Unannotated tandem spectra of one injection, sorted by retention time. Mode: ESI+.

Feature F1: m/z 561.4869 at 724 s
<peaks>
90.977 = 37.4
121.967 = 34.1
124.088 = 68.3
131.962 = 31.9
132.102 = 20.4
133.961 = 16.7
144.983 = 100.0
146.981 = 40.3
158.965 = 78.4
166.099 = 20.1
190.903 = 21.3
200.238 = 35.2
203.065 = 30.6
216.924 = 55.0
217.106 = 17.9
218.921 = 21.7
226.952 = 84.9
262.181 = 17.4
270.317 = 23.2
273.096 = 26.4
274.275 = 18.0
326.878 = 23.1
</peaks>

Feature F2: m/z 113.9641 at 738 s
<peaks>
72.938 = 10.1
84.960 = 28.2
87.005 = 12.4
97.969 = 56.5
113.964 = 100.0
</peaks>

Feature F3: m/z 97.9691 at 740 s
<peaks>
72.937 = 16.4
84.960 = 60.2
87.004 = 21.9
97.969 = 100.0
</peaks>

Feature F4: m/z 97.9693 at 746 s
<peaks>
72.938 = 16.8
84.960 = 8.6
87.005 = 17.8
97.969 = 100.0
</peaks>

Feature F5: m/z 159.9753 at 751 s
<peaks>
72.940 = 2.2
97.973 = 11.5
113.968 = 18.2
122.969 = 6.4
125.991 = 5.5
128.956 = 7.2
131.935 = 2.5
131.979 = 2.9
132.009 = 4.9
139.968 = 6.6
140.957 = 11.2
141.964 = 100.0
142.967 = 6.2
143.965 = 4.4
144.002 = 2.6
145.936 = 3.7
145.961 = 2.0
150.020 = 3.0
154.942 = 6.8
154.973 = 2.6
158.009 = 2.2
159.975 = 34.7
</peaks>

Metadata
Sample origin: Homo sapiens
MS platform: maXis
Preparation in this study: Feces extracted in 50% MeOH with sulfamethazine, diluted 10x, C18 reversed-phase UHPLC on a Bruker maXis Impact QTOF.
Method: C18 RP-UHPLC, Bruker maXis Impact
Extract: 50% methanol
Clinical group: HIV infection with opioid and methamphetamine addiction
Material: feces
Treatment: no buffer
Project: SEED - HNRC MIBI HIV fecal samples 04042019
